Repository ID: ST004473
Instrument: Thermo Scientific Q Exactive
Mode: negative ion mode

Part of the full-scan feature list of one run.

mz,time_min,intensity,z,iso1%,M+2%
82.003,17.54,7.1e5,-,-,-
841.472,17.54,4.6e5,-,-,-
718.467,17.54,4.2e5,-,-,-
633.979,17.54,3.7e5,-,-,-
469.418,17.54,2.9e5,-,-,-
305.227,17.55,9.5e5,-,-,-
986.011,17.55,9.2e5,-,-,-
390.034,17.55,5.4e5,-,-,-
576.999,17.55,4.7e5,-,-,-
713.972,17.55,5.4e5,-,-,-
817.512,17.55,4.4e5,2,97,-
488.983,17.55,2.9e5,-,-,-
624.985,17.55,2.8e5,-,-,-
712.964,17.56,4.5e5,-,-,-
882.474,17.56,4.2e5,-,-,-
677.466,17.56,3.4e5,-,-,-
223.147,17.56,1.0e6,-,-,-
873.985,17.56,9.5e5,-,-,-
545.972,17.56,9.1e5,-,-,-
758.967,17.56,8.6e5,1,49,-
688.945,17.56,4.3e5,-,-,-
387.270,17.57,1.6e6,-,-,-
575.495,17.57,1.5e6,-,-,-
635.992,17.57,7.0e5,-,-,-
554.015,17.57,6.5e5,-,-,-
951.994,17.57,6.3e5,-,-,-
769.023,17.57,5.9e5,-,-,-
603.974,17.57,5.2e5,-,-,-
944.508,17.57,4.5e5,-,-,-
851.025,17.57,4.5e5,-,-,-
551.446,17.57,4.1e5,-,-,-
897.498,17.57,3.8e5,-,-,-
682.025,17.57,3.6e5,-,-,-
865.997,17.57,3.2e5,-,-,-
742.993,17.57,3.0e5,-,-,-
985.509,17.57,3.0e5,-,-,-
805.028,17.57,6.3e5,-,-,-
735.508,17.57,6.0e5,-,-,-
451.989,17.57,4.7e5,-,-,-
534.995,17.57,3.4e5,-,-,-
591.993,17.57,3.2e5,-,-,-
176.984,17.57,2.9e5,-,-,-
840.970,17.58,6.6e5,-,-,-
693.963,17.58,3.4e5,-,-,-
688.974,17.58,3.4e5,-,-,-
676.993,17.58,3.3e5,-,-,-
710.978,17.58,3.1e5,-,-,-
635.963,17.58,5.5e5,-,-,-
673.997,17.58,2.6e5,-,-,-
472.037,17.59,5.7e5,-,-,-
803.962,17.59,4.9e5,-,-,-
380.935,17.59,4.7e5,-,-,-
386.740,17.59,3.9e5,-,-,-
900.013,17.59,3.4e5,-,-,-
142.085,17.59,3.1e5,-,-,-
928.032,17.59,3.0e5,-,-,-
222.895,17.59,7.7e5,-,-,-
304.824,17.59,7.0e5,-,-,-
800.471,17.59,3.9e5,-,-,-
967.967,17.60,3.5e5,-,-,-
662.999,17.60,3.0e5,-,-,-
739.501,17.60,1.2e6,-,-,-
143.023,17.60,9.8e5,-,-,-
659.002,17.60,5.4e5,-,-,-
860.937,17.60,3.3e5,-,-,-
255.233,17.60,3.1e5,-,-,-
307.003,17.60,2.7e5,-,-,-
785.018,17.60,2.6e5,-,-,-
387.317,17.61,6.0e5,-,-,-
940.013,17.61,5.5e5,-,-,-
740.978,17.61,5.2e5,-,-,-
534.994,17.61,4.9e5,-,-,-
602.977,17.61,4.7e5,-,-,-
759.468,17.61,4.4e5,-,-,-
621.008,17.61,3.8e5,-,-,-
471.985,17.61,3.6e5,-,-,-
511.026,17.61,3.5e5,-,-,-
961.550,17.61,3.3e5,-,-,-
584.981,17.61,3.1e5,-,-,-
563.013,17.62,1.5e6,-,-,-
787.989,17.62,1.2e6,-,-,-
612.002,17.62,8.2e5,-,-,-
973.028,17.62,7.4e5,-,-,-
669.479,17.62,6.2e5,-,-,-
922.973,17.62,4.2e5,-,-,-
775.970,17.62,4.0e5,-,-,-
892.028,17.62,3.7e5,-,-,-
992.995,17.62,3.5e5,-,-,-
776.509,17.62,6.9e5,-,-,-
344.959,17.62,4.7e5,-,-,-
631.969,17.62,3.8e5,-,-,-
756.979,17.62,3.1e5,-,-,-
605.017,17.62,2.9e5,-,-,-
167.065,17.62,2.7e5,-,-,-
646.018,17.63,5.3e5,-,-,-
525.999,17.63,3.7e5,-,-,-
805.529,17.63,3.1e5,-,-,-
279.990,17.63,2.8e5,-,-,-
770.948,17.63,4.6e5,-,-,-
674.539,17.63,4.4e5,-,-,-
210.000,17.63,3.4e5,-,-,-
728.022,17.64,6.8e5,-,-,-
550.616,17.64,3.7e5,-,-,-
386.786,17.64,1.5e6,-,-,-
686.519,17.64,1.4e6,2,42,-
653.505,17.64,5.8e5,2,58,-
885.965,17.64,4.9e5,-,-,-
265.017,17.64,4.6e5,-,-,-
451.988,17.64,3.1e5,-,-,-
882.473,17.64,3.1e5,-,-,-
262.877,17.64,2.9e5,-,-,-
307.997,17.64,2.6e5,-,-,-
222.892,17.65,1.0e6,-,-,-
373.011,17.65,9.2e5,-,-,-
115.076,17.65,3.5e5,-,-,-
494.995,17.65,3.0e5,-,-,-
156.928,17.65,2.9e5,-,-,-
870.493,17.65,6.7e5,-,-,-
699.000,17.65,6.3e5,-,-,-
386.735,17.65,5.8e5,-,-,-
554.490,17.65,3.9e5,-,-,-
511.026,17.65,3.7e5,-,-,-
304.819,17.66,9.3e5,-,-,-
903.507,17.66,5.8e5,-,-,-
877.978,17.66,3.0e5,-,-,-
969.034,17.66,2.8e5,-,-,-
932.026,17.66,7.4e5,2,60,-
652.962,17.66,2.5e5,-,-,-
455.014,17.67,6.1e5,-,-,-
97.026,17.67,3.2e5,-,-,-
534.981,17.67,3.0e5,-,-,-
157.054,17.67,2.9e5,-,-,-
973.027,17.67,9.2e5,-,-,-
714.956,17.67,5.5e5,-,-,-
726.980,17.67,4.4e5,-,-,-
956.490,17.67,4.2e5,-,-,-
647.972,17.67,3.7e5,-,-,-
744.014,17.67,3.4e5,-,-,-
447.967,17.67,3.0e5,-,-,-
554.990,17.67,3.0e5,-,-,-
387.268,17.68,1.6e6,-,-,-
821.504,17.68,8.9e5,-,-,-
100.010,17.68,5.3e5,-,-,-
389.291,17.68,5.1e5,-,-,-
380.935,17.68,4.6e5,-,-,-
551.445,17.68,4.4e5,-,-,-
824.996,17.68,4.0e5,-,-,-
850.024,17.68,1.6e6,1,25,-
223.148,17.68,9.9e5,-,-,-
305.228,17.68,9.2e5,-,-,-
858.011,17.68,9.1e5,2,76,-
469.352,17.68,7.2e5,-,-,-
562.972,17.68,4.5e5,-,-,-
757.041,17.68,4.1e5,-,-,-
796.960,17.68,3.7e5,-,-,-
469.419,17.68,2.9e5,-,-,-
542.481,17.68,2.8e5,-,-,-
645.517,17.69,1.3e6,-,-,-
386.778,17.69,1.2e6,-,-,-
717.966,17.69,9.0e5,-,-,-
676.965,17.69,7.0e5,-,-,-
846.030,17.69,5.8e5,-,-,-
387.319,17.69,5.3e5,-,-,-
781.004,17.69,4.5e5,-,-,-
887.532,17.69,4.2e5,-,-,-
838.545,17.69,5.7e5,-,-,-
837.981,17.69,4.9e5,-,-,-
967.969,17.69,4.0e5,-,-,-
633.539,17.69,3.7e5,-,-,-
226.028,17.69,3.5e5,-,-,-
255.233,17.69,3.1e5,-,-,-
899.012,17.70,8.9e5,-,-,-
605.017,17.70,3.8e5,-,-,-
718.467,17.70,3.7e5,-,-,-
125.993,17.70,2.9e5,-,-,-
933.028,17.70,2.9e5,-,-,-
124.002,17.70,2.6e5,-,-,-
808.983,17.70,2.3e5,-,-,-
955.987,17.70,5.3e5,-,-,-
504.971,17.70,3.9e5,-,-,-
743.494,17.70,2.7e5,-,-,-
914.986,17.71,6.4e5,-,-,-
386.786,17.71,1.6e6,-,-,-
222.893,17.71,1.0e6,-,-,-
858.512,17.71,8.4e5,-,-,-
846.031,17.71,8.4e5,2,53,-
468.708,17.71,8.0e5,-,-,-
631.969,17.71,5.6e5,-,-,-
550.621,17.71,4.6e5,-,-,-
624.983,17.71,4.3e5,-,-,-
838.984,17.71,3.7e5,-,-,-
785.016,17.71,3.6e5,-,-,-
676.993,17.71,3.3e5,-,-,-
604.516,17.72,1.1e6,-,-,-
304.820,17.72,9.3e5,-,-,-
386.733,17.72,5.7e5,-,-,-
922.972,17.72,5.5e5,-,-,-
594.962,17.72,5.5e5,-,-,-
774.976,17.72,3.7e5,1,43,-
612.504,17.72,3.2e5,-,-,-
636.043,17.72,2.9e5,-,-,-
488.984,17.72,2.5e5,-,-,-
262.877,17.72,2.2e5,-,-,-
904.008,17.72,1.3e6,1,27,-
616.998,17.72,9.1e5,-,-,-
764.027,17.72,8.3e5,-,-,-
563.514,17.72,5.2e5,-,-,-
636.018,17.72,4.3e5,-,-,-
708.947,17.72,3.2e5,-,-,-
850.525,17.73,8.1e5,-,-,-
512.987,17.73,7.1e5,-,-,-
723.025,17.73,6.2e5,-,-,-
646.018,17.73,5.5e5,-,-,-
823.010,17.73,4.9e5,-,-,-
863.006,17.73,4.3e5,-,-,-
874.485,17.73,3.8e5,-,-,-
509.988,17.73,3.1e5,-,-,-
156.001,17.73,2.8e5,-,-,-
306.199,17.73,2.1e5,-,-,-
891.024,17.73,1.4e6,2,55,-
717.045,17.73,1.3e6,-,-,-
788.490,17.73,7.2e5,-,-,-
120.038,17.73,6.4e5,-,-,-
829.991,17.73,5.4e5,-,-,-
386.740,17.73,4.8e5,-,-,-
961.549,17.73,3.7e5,-,-,-
961.047,17.74,1.6e6,-,-,-
127.997,17.74,1.1e6,-,-,-
809.523,17.74,1.0e6,-,-,-
944.007,17.74,9.1e5,1,17,-
592.029,17.74,5.9e5,-,-,-
703.013,17.74,3.5e5,-,-,-
756.040,17.74,1.4e6,2,62,-
899.513,17.74,6.6e5,-,-,-
797.543,17.74,6.5e5,-,-,-
715.540,17.74,6.2e5,-,-,-
362.982,17.74,5.3e5,-,-,-
521.970,17.74,3.3e5,-,-,-
412.992,17.74,3.1e5,-,-,-
345.221,17.74,2.3e5,-,-,-
387.271,17.75,1.6e6,1,7,-
776.008,17.75,1.4e6,2,52,-
674.038,17.75,9.7e5,-,-,-
862.505,17.75,7.0e5,-,-,-
920.046,17.75,6.8e5,2,60,-
280.979,17.75,6.7e5,-,-,-
860.996,17.75,5.8e5,-,-,-
537.016,17.75,4.7e5,-,-,-
551.444,17.75,4.4e5,-,-,-
576.999,17.75,4.4e5,-,-,-
788.990,17.75,3.5e5,-,-,-
838.043,17.75,7.5e5,-,-,-
805.028,17.75,7.3e5,-,-,-
633.537,17.75,6.1e5,-,-,-
741.006,17.75,5.9e5,-,-,-
962.049,17.75,5.8e5,-,-,-
815.017,17.75,5.2e5,-,-,-
963.973,17.75,5.1e5,-,-,-
955.987,17.75,4.4e5,2,82,-
952.495,17.75,4.0e5,-,-,-
469.418,17.75,3.1e5,-,-,-
859.013,17.75,3.0e5,-,-,-
386.780,17.76,1.5e6,-,-,-
705.986,17.76,1.5e6,1,35,-
387.318,17.76,6.0e5,-,-,-
887.030,17.76,5.9e5,-,-,-
818.010,17.76,4.8e5,-,-,-
493.491,17.76,3.8e5,-,-,-
897.021,17.76,3.6e5,-,-,-
767.983,17.76,3.2e5,-,-,-
647.973,17.76,3.1e5,-,-,-
591.993,17.76,3.0e5,-,-,-
143.108,17.76,2.8e5,-,-,-
910.992,17.76,1.1e6,-,-,-
305.228,17.76,9.3e5,-,-,-
692.973,17.76,6.6e5,-,-,-
633.980,17.76,3.2e5,-,-,-
645.476,17.76,2.8e5,-,-,-
727.521,17.77,1.4e6,-,-,-
717.966,17.77,7.7e5,-,-,-
879.545,17.77,5.8e5,-,-,-
308.031,17.77,5.7e5,-,-,-
740.978,17.77,4.9e5,-,-,-
951.993,17.77,4.9e5,-,-,-
628.477,17.77,4.7e5,-,-,-
494.995,17.77,4.0e5,-,-,-
723.526,17.77,3.4e5,-,-,-
389.006,17.77,3.4e5,-,-,-
969.035,17.77,3.3e5,-,-,-
534.995,17.77,3.2e5,-,-,-
768.523,17.77,1.3e6,-,-,-
468.708,17.77,7.8e5,-,-,-
550.618,17.77,5.3e5,-,-,-
742.994,17.77,5.1e5,-,-,-
662.010,17.77,5.1e5,-,-,-
973.528,17.77,4.8e5,-,-,-
839.045,17.77,3.9e5,-,-,-
166.984,17.77,3.2e5,-,-,-
703.013,17.77,3.2e5,-,-,-
673.998,17.78,2.4e5,-,-,-
304.819,17.78,9.3e5,-,-,-
141.966,17.78,7.7e5,-,-,-
981.015,17.78,5.0e5,-,-,-
695.007,17.78,4.6e5,-,-,-
911.495,17.78,4.4e5,-,-,-
674.975,17.78,4.1e5,-,-,-
468.640,17.78,3.1e5,-,-,-
222.893,17.79,1.0e6,-,-,-
805.530,17.79,5.0e5,-,-,-
777.009,17.79,4.4e5,-,-,-
895.019,17.79,1.5e6,-,-,-
141.067,17.79,1.4e6,-,-,-
869.991,17.79,9.8e5,-,-,-
520.973,17.79,3.4e5,-,-,-
387.271,17.80,1.4e6,-,-,-
386.735,17.80,5.5e5,-,-,-
551.450,17.80,3.7e5,-,-,-
817.009,17.80,1.5e6,2,50,-
840.971,17.80,5.4e5,2,79,-
942.941,17.80,4.8e5,-,-,-
682.025,17.80,4.1e5,-,-,-
825.497,17.80,4.0e5,-,-,-
911.994,17.80,3.9e5,-,-,-
784.496,17.80,3.6e5,-,-,-
865.997,17.80,3.4e5,-,-,-
756.979,17.80,3.4e5,-,-,-
732.016,17.81,1.4e6,1,51,-
706.487,17.81,7.2e5,-,-,-
469.355,17.81,6.6e5,-,-,-
583.482,17.81,5.8e5,-,-,-
764.529,17.81,5.6e5,-,-,-
906.999,17.81,4.4e5,-,-,-
387.320,17.81,4.2e5,-,-,-
940.514,17.81,4.1e5,-,-,-
889.959,17.81,3.0e5,-,-,-
653.003,17.81,1.3e6,-,-,-
665.485,17.81,6.8e5,2,126,-
676.966,17.81,6.0e5,2,54,-
896.022,17.81,5.6e5,-,-,-
542.480,17.81,4.9e5,-,-,-
885.966,17.81,3.9e5,-,-,-
788.991,17.81,3.6e5,-,-,-
734.968,17.81,2.4e5,-,-,-
651.012,17.82,9.6e5,-,-,-
919.982,17.82,7.2e5,-,-,-
977.021,17.82,5.9e5,-,-,-
829.490,17.82,5.6e5,-,-,-
800.472,17.82,3.1e5,-,-,-
828.990,17.82,1.6e6,-,-,-
713.973,17.82,9.3e5,-,-,-
747.488,17.82,8.8e5,-,-,-
223.148,17.82,8.7e5,-,-,-
305.229,17.82,7.5e5,-,-,-
783.995,17.82,7.0e5,-,-,-
763.962,17.82,3.7e5,-,-,-
837.478,17.82,3.6e5,-,-,-
767.457,17.82,3.5e5,-,-,-
403.256,17.82,2.9e5,-,-,-
814.018,17.83,8.9e5,-,-,-
701.992,17.83,6.9e5,2,46,-
807.956,17.83,6.2e5,-,-,-
877.978,17.83,4.8e5,2,87,-
848.957,17.83,4.3e5,-,-,-
959.981,17.83,3.8e5,-,-,-
321.179,17.83,3.3e5,-,-,-
796.476,17.83,3.3e5,-,-,-
772.951,17.83,3.0e5,-,-,-
918.980,17.83,1.6e6,-,-,-
680.958,17.83,1.2e6,-,-,-
934.953,17.83,1.1e6,-,-,-
660.990,17.83,6.8e5,-,-,-
673.473,17.83,6.4e5,2,114,-
606.998,17.83,6.3e5,-,-,-
501.981,17.83,5.8e5,-,-,-
824.996,17.83,5.6e5,-,-,-
721.959,17.83,5.0e5,-,-,-
992.995,17.83,4.3e5,-,-,-
468.701,17.83,3.8e5,-,-,-
772.015,17.83,3.3e5,-,-,-
708.947,17.83,3.0e5,-,-,-
893.952,17.83,2.5e5,-,-,-
568.985,17.84,1.3e6,-,-,-
852.951,17.84,1.1e6,1,33,-
631.969,17.84,1.0e6,2,42,-
742.993,17.84,9.8e5,-,-,-
799.969,17.84,8.6e5,-,-,-
795.975,17.84,7.4e5,-,-,-
419.978,17.84,6.8e5,-,-,-
626.944,17.84,5.8e5,-,-,-
602.976,17.84,5.8e5,-,-,-
650.987,17.84,5.7e5,-,-,-
766.955,17.84,5.5e5,-,-,-
860.938,17.84,4.5e5,-,-,-
784.996,17.84,2.6e5,-,-,-
142.323,17.84,2.2e5,-,-,-
361.993,17.84,7.7e5,-,-,-
486.983,17.84,6.7e5,-,-,-
561.976,17.84,5.1e5,-,-,-
643.950,17.84,4.9e5,-,-,-
389.291,17.84,4.8e5,-,-,-
